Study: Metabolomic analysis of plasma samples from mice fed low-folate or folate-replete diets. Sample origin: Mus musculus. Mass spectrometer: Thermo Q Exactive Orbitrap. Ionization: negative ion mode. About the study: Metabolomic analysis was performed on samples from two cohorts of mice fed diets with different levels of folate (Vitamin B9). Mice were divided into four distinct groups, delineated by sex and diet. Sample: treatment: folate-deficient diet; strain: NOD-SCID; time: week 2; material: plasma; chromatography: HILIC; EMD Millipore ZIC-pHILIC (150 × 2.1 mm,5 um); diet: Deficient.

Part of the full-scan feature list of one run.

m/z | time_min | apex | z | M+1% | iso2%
374.117 | 6.34 | 1.1e5 | - | - | -
173.046 | 6.34 | 7.5e4 | - | - | -
129.033 | 6.34 | 7.0e4 | - | - | -
320.163 | 6.34 | 6.9e4 | - | - | -
213.114 | 6.34 | 6.4e4 | - | - | -
299.070 | 6.34 | 5.3e4 | - | - | -
277.074 | 6.34 | 4.8e4 | - | - | -
332.028 | 6.34 | 4.4e4 | - | - | -
190.010 | 6.34 | 4.1e4 | - | - | -
348.023 | 6.34 | 3.9e4 | - | - | -
126.905 | 6.35 | 4.1e5 | - | - | -
226.802 | 6.35 | 1.8e5 | - | - | -
205.090 | 6.35 | 1.4e5 | - | - | -
339.124 | 6.35 | 1.1e5 | - | - | -
265.148 | 6.35 | 9.6e4 | - | - | -
873.612 | 6.35 | 6.9e4 | - | - | -
241.109 | 6.35 | 5.1e4 | - | - | -
297.769 | 6.35 | 5.0e4 | - | - | -
316.740 | 6.35 | 4.8e4 | - | - | -
862.560 | 6.35 | 4.7e4 | - | - | -
311.170 | 6.35 | 4.3e4 | - | - | -
295.771 | 6.35 | 4.1e4 | - | - | -
215.838 | 6.37 | 2.8e5 | - | - | -
224.804 | 6.37 | 2.3e5 | - | - | -
218.046 | 6.37 | 1.1e5 | - | - | -
165.093 | 6.37 | 1.1e5 | - | - | -
223.009 | 6.37 | 1.1e5 | - | - | -
303.001 | 6.37 | 1.0e5 | - | - | -
216.969 | 6.37 | 8.4e4 | - | - | -
131.010 | 6.37 | 8.2e4 | - | - | -
203.006 | 6.37 | 6.9e4 | - | - | -
211.098 | 6.37 | 5.8e4 | - | - | -
408.975 | 6.37 | 5.2e4 | - | - | -
74.025 | 6.37 | 5.1e4 | - | - | -
173.082 | 6.37 | 4.7e4 | - | - | -
833.524 | 6.37 | 4.6e4 | - | - | -
325.185 | 6.37 | 4.4e4 | - | - | -
182.050 | 6.37 | 4.4e4 | - | - | -
351.131 | 6.37 | 4.3e4 | - | - | -
299.991 | 6.37 | 3.6e4 | - | - | -
134.865 | 6.39 | 4.8e5 | - | - | -
150.040 | 6.39 | 1.8e5 | - | - | -
655.229 | 6.39 | 1.5e5 | - | - | -
320.063 | 6.39 | 9.8e4 | - | - | -
100.041 | 6.39 | 9.2e4 | - | - | -
236.106 | 6.39 | 8.3e4 | - | - | -
337.143 | 6.39 | 8.2e4 | - | - | -
176.057 | 6.39 | 6.8e4 | - | - | -
169.087 | 6.39 | 6.0e4 | - | - | -
138.860 | 6.39 | 4.6e4 | - | - | -
96.009 | 6.39 | 4.5e4 | - | - | -
98.398 | 6.39 | 4.4e4 | - | - | -
180.034 | 6.39 | 4.4e4 | - | - | -
376.090 | 6.39 | 4.3e4 | - | - | -
252.023 | 6.39 | 4.3e4 | - | - | -
141.003 | 6.39 | 4.2e4 | - | - | -
243.136 | 6.39 | 3.9e4 | - | - | -
406.904 | 6.39 | 3.6e4 | - | - | -
147.067 | 6.39 | 3.5e4 | - | - | -
142.067 | 6.41 | 3.5e5 | - | - | -
330.997 | 6.41 | 1.9e5 | - | - | -
279.060 | 6.41 | 1.6e5 | - | - | -
159.093 | 6.41 | 1.5e5 | - | - | -
640.246 | 6.41 | 1.3e5 | 1 | 36 | -
253.020 | 6.41 | 1.0e5 | - | - | -
153.055 | 6.41 | 8.5e4 | - | - | -
818.258 | 6.41 | 7.3e4 | 1 | 73 | -
257.079 | 6.41 | 5.9e4 | - | - | -
130.066 | 6.41 | 5.7e4 | - | - | -
962.666 | 6.41 | 5.2e4 | - | - | -
222.013 | 6.41 | 5.2e4 | - | - | -
277.145 | 6.41 | 5.1e4 | - | - | -
141.092 | 6.41 | 4.9e4 | - | - | -
144.046 | 6.41 | 4.7e4 | - | - | -
234.922 | 6.41 | 4.6e4 | - | - | -
296.115 | 6.41 | 4.4e4 | - | - | -
794.560 | 6.41 | 4.3e4 | - | - | -
194.119 | 6.41 | 3.6e4 | - | - | -
235.073 | 6.41 | 3.6e4 | - | - | -
407.174 | 6.43 | 3.3e5 | 1 | 27 | -
887.567 | 6.43 | 2.7e5 | 1 | 35 | -
857.526 | 6.43 | 1.5e5 | - | - | -
310.130 | 6.43 | 1.1e5 | - | - | -
403.045 | 6.43 | 9.1e4 | - | - | -
156.054 | 6.43 | 8.9e4 | - | - | -
960.652 | 6.43 | 8.2e4 | 1 | 52 | -
186.056 | 6.43 | 7.1e4 | - | - | -
580.181 | 6.43 | 7.0e4 | - | - | -
128.074 | 6.43 | 6.2e4 | - | - | -
330.001 | 6.43 | 5.6e4 | - | - | -
370.082 | 6.43 | 5.3e4 | - | - | -
349.008 | 6.43 | 5.3e4 | - | - | -
385.035 | 6.43 | 5.2e4 | - | - | -
337.899 | 6.43 | 4.8e4 | - | - | -
988.683 | 6.43 | 4.7e4 | 1 | 80 | -
121.041 | 6.43 | 4.7e4 | - | - | -
338.053 | 6.43 | 4.5e4 | - | - | -
280.087 | 6.43 | 4.4e4 | - | - | -
411.128 | 6.43 | 4.2e4 | - | - | -
308.015 | 6.43 | 4.0e4 | - | - | -
186.115 | 6.43 | 3.8e4 | - | - | -
671.203 | 6.43 | 3.8e4 | - | - | -
204.081 | 6.45 | 2.0e5 | - | - | -
445.130 | 6.45 | 1.9e5 | 1 | 25 | -
437.015 | 6.45 | 1.2e5 | - | - | -
142.999 | 6.45 | 1.1e5 | - | - | -
324.073 | 6.45 | 9.8e4 | - | - | -
162.078 | 6.45 | 8.8e4 | - | - | -
157.078 | 6.45 | 4.2e4 | - | - | -
196.062 | 6.45 | 4.1e4 | - | - | -
136.863 | 6.47 | 2.2e5 | - | - | -
379.979 | 6.47 | 1.3e5 | - | - | -
455.026 | 6.47 | 1.2e5 | 1 | 27 | -
451.137 | 6.47 | 1.1e5 | - | - | -
203.159 | 6.47 | 8.8e4 | - | - | -
303.998 | 6.47 | 6.7e4 | - | - | -
136.992 | 6.47 | 5.7e4 | - | - | -
656.233 | 6.47 | 5.2e4 | - | - | -
361.969 | 6.47 | 5.0e4 | - | - | -
396.867 | 6.47 | 4.9e4 | - | - | -
241.145 | 6.47 | 4.4e4 | - | - | -
98.398 | 6.47 | 4.0e4 | - | - | -
461.161 | 6.47 | 4.0e4 | - | - | -
241.039 | 6.49 | 1.4e5 | - | - | -
858.529 | 6.49 | 8.0e4 | - | - | -
292.892 | 6.49 | 6.8e4 | - | - | -
190.055 | 6.49 | 6.7e4 | - | - | -
261.150 | 6.49 | 5.0e4 | - | - | -
484.994 | 6.49 | 4.6e4 | - | - | -
125.900 | 6.51 | 1.6e5 | - | - | -
170.083 | 6.51 | 5.0e4 | - | - | -
467.111 | 6.51 | 4.0e4 | - | - | -
310.097 | 6.53 | 2.8e5 | 1 | 15 | -
253.050 | 6.53 | 1.7e5 | - | - | -
409.095 | 6.53 | 1.2e5 | - | - | -
352.108 | 6.53 | 7.7e4 | - | - | -
410.087 | 6.53 | 6.2e4 | - | - | -
265.094 | 6.53 | 5.8e4 | - | - | -
380.131 | 6.53 | 4.3e4 | - | - | -
226.068 | 6.55 | 1.2e5 | - | - | -
316.111 | 6.55 | 1.1e5 | - | - | -
349.092 | 6.55 | 6.4e4 | - | - | -
172.062 | 6.55 | 4.1e4 | - | - | -
272.884 | 6.55 | 3.6e4 | - | - | -
240.125 | 6.55 | 3.6e4 | - | - | -
265.058 | 6.57 | 1.7e5 | - | - | -
392.127 | 6.57 | 9.5e4 | - | - | -
189.089 | 6.57 | 7.0e4 | - | - | -
883.541 | 6.57 | 6.2e4 | - | - | -
233.925 | 6.57 | 6.0e4 | - | - | -
296.764 | 6.57 | 5.2e4 | - | - | -
414.110 | 6.57 | 4.5e4 | - | - | -
349.126 | 6.57 | 4.4e4 | - | - | -
402.135 | 6.57 | 4.3e4 | - | - | -
310.903 | 6.57 | 3.9e4 | - | - | -
182.013 | 6.59 | 1.3e5 | - | - | -
208.935 | 6.59 | 5.8e4 | - | - | -
331.030 | 6.59 | 5.4e4 | - | - | -
281.032 | 6.59 | 4.7e4 | - | - | -
269.213 | 6.59 | 3.6e4 | - | - | -
232.925 | 6.61 | 3.3e5 | - | - | -
322.010 | 6.61 | 2.3e5 | 1 | 13 | -
328.024 | 6.61 | 9.8e4 | - | - | -
220.937 | 6.61 | 4.5e4 | - | - | -
348.088 | 6.63 | 4.5e5 | - | - | -
125.900 | 6.63 | 1.9e5 | - | - | -
229.156 | 6.63 | 1.1e5 | - | - | -
173.958 | 6.63 | 1.0e5 | - | - | -
294.766 | 6.63 | 7.6e4 | - | - | -
411.091 | 6.63 | 5.2e4 | - | - | -
185.119 | 6.65 | 6.0e4 | - | - | -
185.057 | 6.65 | 5.9e4 | - | - | -
127.052 | 6.65 | 5.8e4 | - | - | -
192.034 | 6.65 | 4.9e4 | - | - | -
121.051 | 6.65 | 4.8e4 | - | - | -
256.060 | 6.65 | 4.5e4 | - | - | -
317.996 | 6.65 | 3.9e4 | - | - | -
343.065 | 6.65 | 3.9e4 | - | - | -
419.012 | 6.65 | 3.9e4 | - | - | -
467.142 | 6.65 | 3.8e4 | - | - | -
142.051 | 6.67 | 7.2e4 | - | - | -
173.540 | 6.67 | 5.4e4 | - | - | -
424.173 | 6.67 | 4.7e4 | - | - | -
156.945 | 6.67 | 4.0e4 | - | - | -
223.073 | 6.67 | 3.8e4 | - | - | -
341.109 | 6.67 | 3.7e4 | - | - | -
144.031 | 6.69 | 3.5e5 | - | - | -
126.020 | 6.69 | 2.3e5 | - | - | -
194.058 | 6.69 | 1.1e5 | - | - | -
150.068 | 6.69 | 6.7e4 | - | - | -
264.061 | 6.69 | 5.1e4 | - | - | -
82.030 | 6.69 | 4.9e4 | - | - | -
280.904 | 6.69 | 4.2e4 | - | - | -
145.062 | 6.69 | 4.1e4 | - | - | -
358.882 | 6.69 | 4.0e4 | - | - | -
125.072 | 6.69 | 3.6e4 | - | - | -
342.168 | 6.69 | 3.6e4 | - | - | -
201.114 | 6.71 | 1.5e5 | - | - | -
312.113 | 6.71 | 5.5e4 | - | - | -
209.024 | 6.71 | 4.8e4 | - | - | -
